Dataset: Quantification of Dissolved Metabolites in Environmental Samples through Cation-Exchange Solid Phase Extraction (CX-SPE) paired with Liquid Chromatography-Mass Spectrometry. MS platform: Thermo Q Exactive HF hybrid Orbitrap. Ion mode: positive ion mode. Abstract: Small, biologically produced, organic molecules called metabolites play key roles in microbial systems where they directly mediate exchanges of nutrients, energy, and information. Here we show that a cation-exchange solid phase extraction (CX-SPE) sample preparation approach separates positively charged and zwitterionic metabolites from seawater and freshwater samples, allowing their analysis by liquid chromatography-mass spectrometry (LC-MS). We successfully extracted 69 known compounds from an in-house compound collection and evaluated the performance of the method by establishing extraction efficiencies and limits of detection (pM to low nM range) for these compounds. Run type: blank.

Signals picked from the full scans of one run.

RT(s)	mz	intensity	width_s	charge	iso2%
187	178.986	2.1e4	18	-	-
187	506.040	2.1e4	8	-	-
187	406.204	2.0e4	22	-	-
187	167.118	2.0e4	5	-	-
187	168.102	1.8e4	4	-	-
187	88.022	1.8e4	6	-	-
187	505.121	1.8e4	13	-	-
188	175.039	8.7e4	15	-	-
188	506.206	2.3e4	5	-	-
188	132.056	2.2e4	12	-	-
188	382.201	2.2e4	26	-	-
188	212.901	2.0e4	7	-	-
188	289.248	1.7e4	6	-	-
188	240.142	1.7e4	6	-	-
188	234.185	1.7e4	5	-	-
189	421.233	2.3e4	13	-	-
189	174.055	2.1e4	19	-	-
190	105.954	1.6e4	6	-	-
190	461.139	1.6e4	11	-	-
191	252.113	5.8e4	12	-	-
191	126.078	3.6e4	43	-	-
191	216.066	3.1e4	39	-	-
191	345.181	2.1e4	7	-	-
191	215.103	1.9e4	15	-	-
192	179.970	3.7e4	10	-	-
192	140.107	2.1e4	22	-	-
192	246.134	1.8e4	7	-	-
192	143.118	1.7e4	7	-	-
193	109.102	2.4e4	21	-	-
193	91.042	2.2e4	15	-	-
193	138.969	2.2e4	38	-	-
193	114.067	2.2e4	50	-	-
193	108.045	2.1e4	28	-	-
193	105.070	2.0e4	6	-	-
194	96.056	5.7e4	21	-	-
194	112.062	5.3e4	20	-	-
194	144.081	3.0e4	13	-	-
194	106.066	3.0e4	29	-	-
194	135.067	2.1e4	10	-	-
194	182.118	1.8e4	21	-	-
194	391.058	1.8e4	7	-	-
195	279.159	2.6e4	26	-	-
195	188.128	2.3e4	27	-	-
195	179.064	2.3e4	58	-	-
195	167.045	1.7e4	16	-	-
195	164.136	1.5e4	6	-	-
195	105.045	1.2e5	14	-	-
195	120.081	3.0e4	45	-	-
195	84.045	2.1e4	41	-	-
195	85.051	2.0e4	10	-	-
195	146.081	1.9e4	6	-	-
195	127.062	1.9e4	9	-	-
196	182.081	2.3e4	19	-	-
196	168.102	1.9e4	20	-	-
196	232.062	1.8e4	10	-	-
196	170.129	1.8e4	6	-	-
196	135.044	1.7e4	7	-	-
196	410.184	1.7e4	16	-	-
196	176.119	1.6e4	7	-	-
197	140.034	3.8e4	16	-	-
197	122.024	2.6e4	18	-	-
197	156.066	2.6e4	17	-	-
197	70.041	2.4e4	7	-	-
197	170.027	2.2e4	7	-	-
197	132.066	1.8e4	5	-	-
197	82.066	1.7e4	15	-	-
197	244.118	1.6e4	10	-	-
198	227.273	2.5e4	25	-	-
198	436.343	2.4e4	98	-	-
198	182.190	2.2e4	6	-	-
198	439.211	2.1e4	9	-	-
198	136.076	2.0e4	39	-	-
198	218.211	1.8e4	26	-	-
198	281.150	1.8e4	19	-	-
198	180.113	1.6e4	11	-	-
198	421.049	1.5e4	10	-	-
200	217.107	1.9e4	21	-	-
200	100.051	1.6e4	5	-	-
200	400.992	1.5e4	7	-	-
201	126.077	3.1e4	10	-	-
201	86.097	2.2e4	18	-	-
201	216.124	1.5e4	5	-	-
202	318.123	4.5e4	13	-	-
202	722.510	4.1e4	101	-	-
202	708.512	2.7e4	7	-	-
202	358.234	2.4e4	18	-	-
202	291.106	2.1e4	12	-	-
202	506.206	2.0e4	9	-	-
202	251.985	1.9e4	21	-	-
202	172.097	1.9e4	22	-	-
202	308.197	1.8e4	7	-	-
202	286.202	1.6e4	8	-	-
203	457.068	3.0e4	10	-	-
203	95.050	2.5e4	28	-	-
203	540.535	2.5e4	85	-	-
203	144.928	2.5e4	109	-	-
203	175.098	1.8e4	6	-	-
203	240.142	1.6e4	7	-	-
204	155.082	3.2e4	44	-	-
204	224.100	3.0e4	173	-	-
204	245.981	2.9e4	12	-	-
204	211.294	2.6e4	62	-	-
204	182.970	2.6e4	9	-	-
204	212.901	2.5e4	22	-	-
204	132.056	2.5e4	36	-	-
204	259.997	2.3e4	16	-	-
204	194.129	2.1e4	8	-	-
204	159.031	1.9e4	7	-	-
205	148.112	2.6e4	39	-	-
205	229.199	2.4e4	32	-	-
205	154.061	2.1e4	14	-	-
205	251.055	1.9e4	22	-	-
206	279.159	2.2e4	4	-	-
206	237.911	1.9e4	13	-	-
207	255.112	9.9e4	11	-	-
207	91.042	2.4e4	90	-	-
207	332.139	2.3e4	11	-	-
207	100.087	2.2e4	10	-	-
207	150.092	2.1e4	9	-	-
208	394.058	1.7e4	7	-	-
208	135.067	1.6e4	7	-	-
209	108.081	2.3e4	74	-	-
209	247.166	1.9e4	7	-	-
209	88.022	1.9e4	23	-	-
209	224.092	1.7e4	7	-	-
209	153.066	3.0e4	40	-	-
209	318.301	1.9e4	13	-	-
209	101.108	1.7e4	18	-	-
209	304.176	1.6e4	14	-	-
209	212.165	1.6e4	8	-	-
210	105.034	1.9e4	22	-	-
210	354.337	1.9e4	24	-	-
210	260.136	1.8e4	6	-	-
211	198.185	2.8e4	96	-	-
211	207.124	2.7e4	44	-	-
211	391.190	2.4e4	17	-	-
211	130.006	2.3e4	13	-	-
211	164.107	2.2e4	16	-	-
211	182.190	2.0e4	7	-	-
211	163.087	1.8e4	10	-	-
211	96.058	1.7e4	7	-	-
212	182.118	2.3e4	7	-	-
212	345.181	2.2e4	15	-	-
212	215.103	2.1e4	75	-	-
212	167.118	1.9e4	12	-	-
212	245.096	1.8e4	7	-	-
212	164.093	1.7e4	9	-	-
212	255.207	1.5e4	6	-	-
213	355.102	2.5e4	80	-	-
213	151.033	2.3e4	57	-	-
213	113.060	2.2e4	54	-	-
213	180.113	2.1e4	15	-	-
213	141.114	2.1e4	31	-	-
213	100.051	1.7e4	12	-	-
214	149.060	2.2e4	18	-	-
214	505.121	2.1e4	15	-	-
214	398.265	2.1e4	27	-	-
214	210.185	1.9e4	21	-	-
214	506.206	1.8e4	8	-	-
215	369.101	2.4e4	7	-	-
215	117.103	2.3e4	31	-	-
215	506.040	2.2e4	26	-	-
215	406.057	1.9e4	8	-	-
216	121.053	3.0e4	9	-	-
216	109.102	2.3e4	21	-	-
217	479.118	9.9e4	19	1	-
217	292.036	8.6e4	51	-	-
217	339.621	6.6e4	46	2	-
217	147.055	6.0e4	18	-	-
217	97.084	3.7e4	21	-	-
217	299.160	2.3e4	32	-	-
217	445.667	2.3e4	18	-	-
217	467.147	2.2e4	20	-	-
217	170.078	2.0e4	7	-	-
217	167.082	1.7e4	18	-	-
217	400.992	1.5e4	18	-	-
217	135.044	1.5e4	10	-	-
218	294.033	3.2e4	113	-	-
218	268.155	2.7e4	222	-	-
218	358.234	2.1e4	6	-	-
219	61.062	1.9e4	26	-	-
219	536.165	1.7e4	12	-	-
220	503.124	5.6e4	50	-	-
220	126.078	3.2e4	37	-	-
221	406.204	2.0e4	16	-	-
221	255.207	1.9e4	10	-	-
221	308.197	1.8e4	7	-	-
221	452.322	1.8e4	9	-	-
221	288.144	1.8e4	24	-	-
221	620.944	1.8e4	9	-	-
221	148.097	1.8e4	11	-	-
221	135.067	1.6e4	6	-	-
222	193.159	1.6e4	14	-	-
223	176.001	9.8e4	5	-	-
223	150.091	2.6e4	12	-	-
223	67.030	1.9e4	15	-	-
223	115.051	1.8e4	14	-	-
223	94.053	1.6e4	7	-	-
224	179.118	2.6e4	57	-	-
224	410.374	2.1e4	33	-	-
224	371.327	2.0e4	23	-	-
224	385.197	1.8e4	12	-	-
224	316.176	1.7e4	7	-	-
224	257.152	8.0e4	8	-	-
224	173.100	7.5e4	8	-	-
224	126.055	3.4e4	17	-	-
224	174.107	2.4e4	7	-	-
224	194.129	2.2e4	15	-	-
224	370.186	1.6e4	7	-	-
225	273.976	1.2e5	5	-	-
225	346.118	1.0e5	5	-	-
225	485.064	9.3e4	6	-	-
225	315.002	8.8e4	5	-	-
225	696.151	4.9e4	5	-	-
225	93.034	2.9e4	252	-	-
225	216.066	2.3e4	31	-	-
225	314.179	2.2e4	22	-	-
225	421.233	2.2e4	42	-	-
225	398.265	2.1e4	5	-	-
225	163.039	2.1e4	12	-	-
225	164.093	1.6e4	6	-	-
225	370.234	1.6e4	7	-	-
226	209.129	2.6e4	76	-	-
226	302.138	2.2e4	23	-	-
228	258.243	1.9e4	16	-	-
230	240.142	1.6e4	8	-	-
230	170.097	1.5e4	16	-	-
231	136.039	2.9e4	4	-	-
231	506.206	2.4e4	10	-	-
232	405.200	9.9e4	66	-	-
232	145.097	4.7e4	25	-	-
232	137.107	3.4e4	223	-	-
232	244.264	3.3e4	28	-	-
232	111.044	3.0e4	24	-	-
232	100.040	2.6e4	22	-	-
232	154.050	2.6e4	10	-	-
232	148.112	2.2e4	46	-	-
232	140.107	2.0e4	5	-	-
232	140.143	1.6e4	7	-	-
233	258.279	2.4e4	16	-	-
233	434.039	1.9e4	7	-	-
233	127.062	1.7e4	8	-	-
233	302.139	1.5e4	6	-	-
234	105.045	1.1e5	7	-	-
234	244.134	4.2e4	130	-	-
234	86.097	2.8e4	13	-	-
234	106.066	2.3e4	4	-	-
234	170.129	2.2e4	11	-	-
234	505.121	2.2e4	17	-	-
234	256.264	2.2e4	28	-	-
234	212.901	2.1e4	20	-	-
234	416.215	2.1e4	18	-	-
234	493.327	1.9e4	8	-	-
234	280.170	1.9e4	17	-	-
235	99.068	9.4e4	18	-	-
235	227.212	9.0e4	261	-	-
235	366.052	7.4e4	19	-	-
235	128.071	5.0e4	26	-	-
235	294.952	4.8e4	250	-	-
235	97.065	2.7e4	124	-	-
235	82.066	2.7e4	29	-	-
235	227.266	2.5e4	35	-	-
235	173.092	2.4e4	11	-	-
235	183.113	2.2e4	8	-	-
235	244.118	2.1e4	6	-	-
235	439.211	2.0e4	14	-	-
235	310.310	1.5e4	12	-	-
236	230.248	1.2e5	17	-	-
236	411.109	4.0e4	20	-	-
236	226.122	3.8e4	173	-	-
236	327.159	2.9e4	12	-	-
236	371.229	2.6e4	28	-	-
236	467.147	2.5e4	14	-	-
236	335.159	2.0e4	9	-	-
236	220.170	2.0e4	23	-	-
236	164.136	1.9e4	27	-	-
236	212.165	1.9e4	23	-	-
236	108.045	1.8e4	11	-	-
237	258.170	1.1e5	7	-	-
237	424.104	1.1e5	13	-	-
237	315.301	4.6e4	21	-	-
237	474.145	3.3e4	20	-	-
237	136.076	2.6e4	42	-	-
237	127.050	2.3e4	50	-	-
237	117.068	2.3e4	13	-	-
237	245.113	2.1e4	7	-	-
237	294.134	2.0e4	23	-	-
237	403.234	1.5e4	8	-	-
238	84.045	4.3e4	25	-	-
238	384.978	2.3e4	67	-	-
238	78.956	2.3e4	26	-	-
238	358.163	2.3e4	44	-	-
238	114.067	2.2e4	26	-	-
238	234.185	1.9e4	41	-	-
238	288.144	1.9e4	14	-	-
238	385.197	1.8e4	9	-	-
238	277.155	1.8e4	13	-	-
239	61.062	2.1e4	7	-	-
239	185.129	1.5e4	9	-	-
239	189.020	2.5e4	46	-	-
239	143.118	2.2e4	23	-	-
239	443.032	1.8e4	5	-	-
240	152.118	1.9e4	14	-	-
241	175.108	2.9e4	36	-	-
241	410.184	2.3e4	30	-	-
242	227.183	2.1e4	14	-	-
242	695.145	1.8e4	21	-	-
242	237.076	1.6e4	12	-	-
242	352.321	1.5e4	4	-	-
243	416.021	2.8e4	38	-	-
243	399.347	2.6e4	79	-	-
243	100.051	1.9e4	9	-	-
243	261.160	1.9e4	10	-	-
243	550.709	1.6e4	6	-	-
244	452.322	2.4e4	10	-	-
244	132.056	2.3e4	8	-	-
244	82.946	2.3e4	54	-	-
244	101.108	2.0e4	16	-	-
244	152.071	2.0e4	9	-	-
244	179.064	2.0e4	45	-	-
244	176.118	2.0e4	8	-	-
244	382.201	1.9e4	24	-	-
244	434.039	1.9e4	10	-	-
244	167.118	1.8e4	16	-	-
244	252.138	1.8e4	8	-	-
244	186.113	1.7e4	11	-	-
244	708.512	1.7e4	12	-	-
244	304.176	1.6e4	16	-	-
245	161.005	3.2e4	13	-	-
245	506.040	2.2e4	59	-	-
245	371.327	2.0e4	7	-	-
245	88.022	1.9e4	25	-	-
245	163.087	1.7e4	7	-	-
245	388.197	1.6e4	6	-	-
246	172.097	4.7e4	25	-	-
246	391.190	2.6e4	81	-	-
246	445.667	2.3e4	8	-	-
246	202.108	2.3e4	31	-	-
246	410.375	2.1e4	21	-	-
246	159.999	2.1e4	9	-	-
246	121.076	1.9e4	6	-	-
247	105.074	2.6e4	119	-	-
247	207.124	2.5e4	43	-	-
247	121.040	1.9e4	19	-	-
248	114.055	1.9e4	4	-	-
248	147.055	1.6e4	7	-	-
249	103.956	2.3e4	16	-	-
249	194.129	2.2e4	60	-	-
250	80.948	5.1e4	114	-	-
250	121.029	3.0e4	276	-	-
250	182.118	2.8e4	58	-	-
250	177.114	2.0e4	25	-	-
251	68.050	3.4e4	179	-	-
251	181.034	2.6e4	37	-	-
251	141.066	2.2e4	26	-	-
251	82.053	1.9e4	7	-	-
251	141.102	1.9e4	14	-	-
251	61.062	1.8e4	7	-	-
251	185.129	1.6e4	5	-	-
252	257.152	8.0e4	5	-	-
252	484.058	3.2e4	65	-	-
252	259.166	1.6e4	6	-	-
252	191.129	1.6e4	9	-	-
252	89.060	1.5e4	13	-	-
253	280.170	1.6e4	8	-	-
255	113.060	2.1e4	24	-	-
255	466.991	2.0e4	8	-	-
255	302.139	2.0e4	26	-	-
255	134.097	1.9e4	13	-	-
255	73.065	1.7e4	6	-	-
255	430.019	2.8e4	59	-	-
255	163.050	2.3e4	41	-	-
255	247.166	2.3e4	72	-	-
255	283.166	1.9e4	13	-	-
255	500.922	1.5e4	8	-	-
256	208.170	2.8e4	229	-	-
256	452.322	2.0e4	6	-	-
256	178.986	1.9e4	43	-	-
256	244.118	1.7e4	26	-	-
257	151.033	2.5e4	27	-	-
257	198.149	2.3e4	21	-	-
257	245.079	2.2e4	74	-	-
257	165.139	1.9e4	18	-	-
257	150.092	1.8e4	25	-	-
257	434.039	1.7e4	7	-	-
257	226.211	1.6e4	8	-	-
257	289.176	1.6e4	8	-	-
258	680.481	3.2e4	209	-	-
258	166.080	2.2e4	31	-	-
258	358.234	1.8e4	8	-	-
258	243.134	1.6e4	4	-	-
258	246.134	1.5e4	4	-	-
259	126.077	3.0e4	12	-	-
259	117.103	2.4e4	41	-	-
259	141.066	2.4e4	52	-	-
259	143.118	2.0e4	19	-	-
259	657.255	1.9e4	10	-	-
259	220.170	1.8e4	8	-	-
259	261.121	1.7e4	32	-	-
259	252.138	1.6e4	18	-	-
